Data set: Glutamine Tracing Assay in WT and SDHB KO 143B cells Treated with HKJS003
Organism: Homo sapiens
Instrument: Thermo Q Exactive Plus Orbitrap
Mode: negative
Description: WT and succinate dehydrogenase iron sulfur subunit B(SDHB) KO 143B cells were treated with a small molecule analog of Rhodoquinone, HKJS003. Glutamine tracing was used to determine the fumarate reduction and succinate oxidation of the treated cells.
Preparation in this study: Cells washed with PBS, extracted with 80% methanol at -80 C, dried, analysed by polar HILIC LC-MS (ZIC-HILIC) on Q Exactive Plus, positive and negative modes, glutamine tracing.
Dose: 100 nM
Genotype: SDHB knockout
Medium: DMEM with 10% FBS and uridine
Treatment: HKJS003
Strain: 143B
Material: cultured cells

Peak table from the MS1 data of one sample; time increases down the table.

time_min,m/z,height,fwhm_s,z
10.03,182.046,8.5e4,32,-
10.03,230.068,7.3e4,22,-
10.03,227.105,6.9e4,22,-
10.03,218.104,6.6e4,28,-
10.03,197.058,6.4e4,7,-
10.03,187.073,6.0e4,12,-
10.03,219.088,5.7e4,9,-
10.03,226.109,5.1e4,4,-
10.03,259.095,5.0e4,12,-
10.03,155.045,4.9e4,6,-
10.03,133.065,4.8e4,16,-
10.03,201.089,4.7e4,6,-
10.03,238.085,4.5e4,4,-
10.03,227.093,4.5e4,4,-
10.03,238.109,4.3e4,7,-
10.06,190.048,8.9e4,12,-
10.06,206.163,5.1e4,25,-
10.08,314.880,1.3e5,44,-
10.08,192.061,6.6e4,9,-
10.08,88.003,4.3e4,7,-
10.09,497.163,6.0e4,23,-
10.11,296.820,1.4e5,37,-
10.11,198.898,7.5e4,26,-
10.11,173.118,6.1e4,54,-
10.11,511.178,5.0e4,23,1
10.13,103.998,6.0e4,79,-
10.13,362.051,5.5e4,12,-
10.13,176.889,5.2e4,17,-
10.13,319.044,2.4e5,12,1
10.15,117.020,2.1e5,7,-
10.15,147.030,1.5e5,44,-
10.15,211.073,1.3e5,25,-
10.15,169.051,1.2e5,20,-
10.15,98.035,1.1e5,23,-
10.15,172.051,1.0e5,25,-
10.15,118.003,9.9e4,6,-
10.15,199.073,9.8e4,44,-
10.15,147.055,7.8e4,31,-
10.15,94.040,7.7e4,25,-
10.15,123.030,6.6e4,7,-
10.15,207.088,5.7e4,6,-
10.15,222.078,5.0e4,10,-
10.15,95.060,4.9e4,6,-
10.18,184.062,2.4e5,41,-
10.18,94.003,2.4e5,7,-
10.18,158.046,2.1e5,25,-
10.18,135.030,2.0e5,9,-
10.18,196.062,1.7e5,25,-
10.18,120.019,1.7e5,28,-
10.18,188.057,1.7e5,42,-
10.18,140.046,1.5e5,39,-
10.18,174.078,1.4e5,36,-
10.18,158.035,1.4e5,19,-
10.18,178.061,1.4e5,33,-
10.18,155.035,1.4e5,20,-
10.18,205.072,1.3e5,46,-
10.18,159.030,1.3e5,32,-
10.18,135.067,1.2e5,10,-
10.18,115.014,1.2e5,25,-
10.18,104.024,1.2e5,9,-
10.18,176.046,1.1e5,32,-
10.18,199.062,1.1e5,67,-
10.18,142.040,1.1e5,10,-
10.18,185.046,9.7e4,22,-
10.18,170.046,9.5e4,29,-
10.18,137.046,9.4e4,57,-
10.18,177.041,8.9e4,42,-
10.18,148.062,8.8e4,32,-
10.18,84.019,8.7e4,9,-
10.18,162.030,8.7e4,49,-
10.18,143.035,8.5e4,12,-
10.18,149.054,8.2e4,19,-
10.18,180.077,8.0e4,28,-
10.18,149.035,7.8e4,45,-
10.18,141.030,7.7e4,55,-
10.18,115.050,7.5e4,76,-
10.18,218.068,7.3e4,33,-
10.18,188.093,7.2e4,17,-
10.18,215.093,7.1e4,26,-
10.18,219.088,7.1e4,26,-
10.18,117.045,6.3e4,29,-
10.18,79.029,6.1e4,6,-
10.18,174.041,5.9e4,19,-
10.18,220.084,5.9e4,6,-
10.18,227.068,5.9e4,22,-
10.18,108.032,5.7e4,7,-
10.18,126.019,5.4e4,39,-
10.18,168.041,5.2e4,6,-
10.18,231.100,4.4e4,13,-
10.18,571.199,6.0e4,13,1
10.18,585.215,5.0e4,13,-
10.20,416.967,1.4e5,10,-
10.20,476.959,1.3e5,10,-
10.20,241.012,1.2e5,13,-
10.20,349.055,1.2e5,16,-
10.20,155.045,6.3e4,31,-
10.20,160.070,5.8e4,13,-
10.20,256.085,4.5e4,16,-
10.21,519.053,3.0e5,8,1
10.21,454.977,5.9e4,12,-
10.23,378.982,1.8e5,12,1
10.23,337.000,7.0e4,12,-
10.23,213.149,5.2e4,6,-
10.23,430.098,2.4e5,12,-
10.23,498.942,4.9e4,15,-
10.23,574.938,4.7e4,13,-
10.25,425.081,1.9e5,12,-
10.25,629.276,1.9e5,10,-
10.25,563.114,1.7e5,8,1
10.25,431.094,1.5e5,10,1
10.25,308.101,1.3e5,10,-
10.25,643.292,1.0e5,10,1
10.25,199.001,9.4e4,12,-
10.25,601.245,7.4e4,13,1
10.25,113.060,5.4e4,22,-
10.25,125.023,4.8e4,16,-
10.25,87.019,4.8e4,16,-
10.25,291.087,4.5e4,9,-
10.25,541.035,4.3e4,9,-
10.26,615.260,2.0e5,12,1
10.26,309.097,1.1e5,9,-
10.26,500.987,4.5e4,12,-
10.28,403.009,2.6e5,12,1
10.28,143.035,7.8e4,17,-
10.28,445.016,7.1e4,11,-
10.28,85.998,5.7e4,38,-
10.28,426.078,5.0e4,12,-
10.28,93.000,4.7e4,9,-
10.28,630.279,6.2e4,12,1
10.28,489.077,5.6e4,12,-
10.30,275.872,1.0e5,54,-
10.30,190.062,6.2e4,19,-
10.30,144.019,5.1e4,6,-
10.30,155.070,5.0e4,17,-
10.30,119.035,4.6e4,6,-
10.32,284.911,2.3e5,24,-
10.32,87.039,7.7e4,33,-
10.32,149.008,6.1e4,7,-
10.32,207.088,4.8e4,19,-
10.33,286.119,1.9e5,9,-
10.35,287.116,1.2e5,9,-
10.35,281.102,5.4e4,9,-
10.35,118.997,5.3e4,9,-
10.35,212.057,4.9e4,7,-
10.35,275.089,4.7e4,12,-
10.37,97.028,7.0e4,64,-
10.37,440.133,6.4e4,12,1
10.37,218.104,6.0e4,35,-
10.37,135.038,4.5e4,9,-
10.40,271.058,1.1e5,10,-
10.40,136.039,4.6e4,22,-
10.40,312.891,4.4e4,25,-
10.40,289.068,3.0e5,10,1
10.40,352.850,1.1e5,42,1
10.42,136.961,1.0e5,80,-
10.42,388.993,4.7e4,10,1
10.42,196.910,4.5e4,10,-
10.45,117.020,1.4e5,15,-
10.45,172.957,1.2e5,35,-
10.45,136.949,9.5e4,77,-
10.45,234.914,8.1e4,37,-
10.45,220.900,7.1e4,29,-
10.45,123.030,6.2e4,20,-
10.45,101.034,6.0e4,31,-
10.45,92.032,4.8e4,12,-
10.45,167.057,4.8e4,15,-
10.45,206.163,4.8e4,17,-
10.45,109.003,4.7e4,9,-
10.45,96.044,4.5e4,12,-
10.45,201.089,4.4e4,9,-
10.45,122.071,4.4e4,13,-
10.47,336.888,1.2e5,40,-
10.47,93.000,5.0e4,26,-
10.47,220.084,4.6e4,6,-
10.47,99.008,4.4e4,10,-
10.49,168.980,3.4e5,13,-
10.49,146.045,9.8e4,9,-
10.49,144.110,6.3e4,16,-
10.52,238.910,1.0e5,24,-
10.52,213.149,6.7e4,26,-
10.52,118.004,6.2e4,15,-
10.52,182.046,5.6e4,10,-
10.52,176.941,5.3e4,13,-
10.52,141.066,4.5e4,9,-
10.52,226.109,4.4e4,4,-
10.52,648.134,4.6e4,22,-
10.54,276.895,6.0e4,41,-
10.55,338.067,7.2e4,10,-
10.57,192.911,1.7e5,36,-
10.57,99.044,5.0e4,33,-
10.57,117.045,4.3e4,6,-
10.59,252.924,1.2e5,35,-
10.59,260.893,6.9e4,16,-
10.59,294.906,5.6e4,16,-
10.59,90.932,5.5e4,20,-
10.59,88.003,5.4e4,42,-
10.59,125.023,4.6e4,6,-
10.59,110.975,4.4e4,10,-
10.59,118.932,4.4e4,13,-
10.59,90.970,4.3e4,15,-
10.62,196.903,1.3e5,31,-
10.62,158.943,1.2e5,35,-
10.62,273.884,1.2e5,26,-
10.62,217.854,5.7e4,22,-
10.62,224.916,4.7e4,20,-
10.62,200.173,4.4e4,10,-
10.64,236.023,1.8e5,10,1
10.64,196.928,6.0e4,28,-
10.64,133.065,5.3e4,25,-
10.66,203.057,1.2e5,9,-
10.66,241.084,1.1e5,6,-
10.66,169.051,1.0e5,23,-
10.66,148.062,8.4e4,15,-
10.66,155.035,7.9e4,10,-
10.66,149.035,7.5e4,42,-
10.66,217.073,7.5e4,41,-
10.66,180.077,7.3e4,19,-
10.66,219.088,7.1e4,7,-
10.66,218.068,7.0e4,15,-
10.66,80.010,6.3e4,55,-
10.66,246.100,6.1e4,15,-
10.66,192.077,6.1e4,6,-
10.66,147.055,6.1e4,17,-
10.66,215.093,5.4e4,16,-
10.66,222.078,5.0e4,6,-
10.66,106.036,4.9e4,7,-
10.66,130.094,4.4e4,6,-
10.66,130.050,4.3e4,9,-
10.69,88.987,1.8e5,15,-
10.69,166.974,1.6e5,13,-
10.69,143.035,7.5e4,15,-
10.69,104.024,7.5e4,13,-
10.69,350.861,7.5e4,26,-
10.69,170.046,6.6e4,23,-
10.69,155.107,6.3e4,29,-
10.69,115.029,6.2e4,31,-
10.69,220.084,5.7e4,9,-
10.69,201.089,5.3e4,15,-
10.69,244.952,4.6e4,7,-
10.69,266.901,1.7e5,10,-
10.71,246.062,6.0e4,9,-
10.71,286.120,4.4e4,10,-
10.72,588.076,4.4e4,13,-
10.74,144.110,5.8e4,10,-
10.74,190.062,5.8e4,16,-
10.74,87.019,4.9e4,19,-
10.74,141.066,4.9e4,9,-
10.74,172.070,4.7e4,12,-
10.74,101.018,4.6e4,12,-
10.74,227.069,4.6e4,7,-
10.74,182.996,4.3e4,9,-
10.74,275.089,1.0e5,9,-
10.76,677.099,9.4e4,15,-
10.76,644.159,5.3e4,12,1
10.76,643.162,4.6e4,12,-
10.78,611.146,3.6e5,11,1
10.78,261.073,1.7e5,14,1
10.78,308.076,1.6e5,10,2
10.78,310.584,1.4e5,11,-
10.78,672.083,1.4e5,13,-
10.78,620.175,9.0e4,12,-
10.78,310.086,8.7e4,12,-
10.78,638.145,5.9e4,10,-
10.78,410.058,4.9e4,10,1
10.78,133.065,4.7e4,9,-
10.79,673.080,2.1e5,10,-
10.79,679.094,1.5e5,12,1
10.79,409.061,7.4e4,10,-
10.79,639.142,5.5e4,12,1
10.79,669.062,4.9e4,13,1
10.79,614.155,4.4e4,10,-
10.81,674.078,1.7e5,10,1
10.81,678.097,1.7e5,12,-
10.81,273.002,9.2e4,10,-
10.81,162.030,7.6e4,36,-
10.81,305.069,6.9e4,10,-
10.81,615.158,6.2e4,13,-
10.81,668.064,5.9e4,15,-
10.81,158.054,5.8e4,10,-
10.81,404.044,5.6e4,15,-
10.81,720.145,5.6e4,6,-
10.81,101.034,5.4e4,9,-
10.81,96.954,5.3e4,10,-
10.81,305.568,5.2e4,6,-
10.81,266.090,4.7e4,7,-
10.81,307.578,1.6e5,13,-
10.81,345.025,8.7e4,10,-
10.81,667.066,5.4e4,12,-
10.83,229.046,1.2e5,14,-
10.83,252.915,9.7e4,13,-
10.83,311.084,5.7e4,12,2
10.83,719.147,4.4e4,6,-
10.84,348.903,4.6e4,10,-
10.86,138.970,1.1e5,33,-
10.86,158.934,7.0e4,15,-
10.86,282.953,6.7e4,11,-
10.86,272.915,5.7e4,12,-
10.86,374.943,4.9e4,16,-
10.86,370.969,8.5e4,8,-
10.86,270.926,5.0e4,13,-
10.88,118.941,2.9e5,16,-
10.88,216.981,1.5e5,16,-
10.88,197.885,1.5e5,12,-
10.88,117.019,1.4e5,6,-
10.88,254.904,1.2e5,13,-
10.88,172.051,8.5e4,23,-
10.88,177.041,7.9e4,19,-
10.88,132.039,7.2e4,23,-
10.88,218.905,6.9e4,9,-
10.88,182.046,5.9e4,23,-
10.88,141.030,5.8e4,7,-
10.88,192.077,4.9e4,12,-
10.88,336.869,4.8e4,12,-
10.89,372.985,1.8e5,10,1
10.89,336.859,6.0e4,8,-
10.89,232.883,5.2e4,10,-
10.91,196.923,3.5e5,9,-
10.91,275.018,3.4e5,24,1
10.91,216.919,1.8e5,22,-
10.91,97.958,1.6e5,13,-
10.91,179.882,1.3e5,9,-
10.91,260.840,1.1e5,8,-
10.91,79.956,8.5e4,12,-
10.91,296.820,8.4e4,16,1
10.91,176.916,8.2e4,7,-
10.91,261.836,8.2e4,8,-
10.91,195.926,5.6e4,6,-
10.91,92.032,4.6e4,6,-
10.93,117.019,1.0e5,6,-
10.93,153.030,7.5e4,73,-
10.93,113.060,6.6e4,70,-
10.93,160.892,5.0e4,17,-
10.93,170.046,4.7e4,7,-
10.93,257.845,4.3e4,7,-
10.95,504.930,3.0e5,13,1
10.95,402.995,1.9e5,16,-
10.95,251.962,1.7e5,12,2
10.95,164.115,8.1e4,340,-
10.95,299.007,6.0e4,25,-
10.95,101.018,5.5e4,87,-
10.95,169.123,4.5e4,13,-
10.96,602.913,1.1e5,10,-
10.96,357.913,4.7e4,9,-
10.96,358.916,4.6e4,9,-
10.98,294.994,1.4e5,19,-
10.98,198.040,5.7e4,32,-
10.98,290.968,5.7e4,9,-
10.98,550.937,4.7e4,17,1
10.98,238.901,4.7e4,15,-
10.98,353.900,9.0e4,9,1
10.98,506.929,4.9e4,16,-
11.00,74.992,1.0e5,83,-
11.00,184.954,9.8e4,17,-
11.00,134.061,5.6e4,49,-
11.00,624.893,4.9e4,10,-
11.00,175.015,4.8e4,9,-
11.01,290.945,5.9e4,15,-
11.03,177.022,2.4e5,13,-
11.03,176.018,2.0e5,12,-
11.03,132.028,1.3e5,12,-
11.03,372.971,8.0e4,13,-
11.03,150.001,5.1e4,13,-
11.03,185.111,4.8e4,6,-
11.03,504.945,6.1e4,31,-
11.05,87.039,5.1e4,13,-
11.05,87.035,5.1e4,7,-
11.05,99.008,4.4e4,45,-
11.08,117.019,1.7e5,9,-
11.08,113.014,1.1e5,19,-
11.08,220.084,5.6e4,3,-
11.08,189.041,5.2e4,7,-
11.08,217.073,5.1e4,6,-
11.08,198.917,5.0e4,6,-
11.08,258.100,4.7e4,13,-
11.10,76.003,1.1e5,10,-
11.10,177.041,8.1e4,9,-
11.10,104.024,6.1e4,10,-
11.10,93.000,5.1e4,26,-
11.10,123.030,5.1e4,13,-
11.10,99.044,5.1e4,9,-
11.12,238.910,6.3e4,77,-
11.12,141.030,5.1e4,13,-
11.12,236.903,4.9e4,28,-
11.15,94.003,1.9e5,7,-
11.15,458.949,1.2e5,20,1
11.15,398.956,1.1e5,18,1
11.15,188.093,7.6e4,16,-
11.15,480.931,7.3e4,20,-
11.15,219.088,6.6e4,12,-
11.15,213.149,6.5e4,44,-
11.15,149.054,6.4e4,10,-
11.15,218.104,5.8e4,17,-
11.15,172.070,5.7e4,12,-
11.15,84.019,5.6e4,10,-
11.15,169.086,5.0e4,41,-
11.15,219.007,4.8e4,9,-
11.15,605.069,4.3e4,10,-
11.15,360.971,3.2e5,23,1
11.15,254.913,1.1e5,31,-
11.17,168.990,1.3e5,20,-
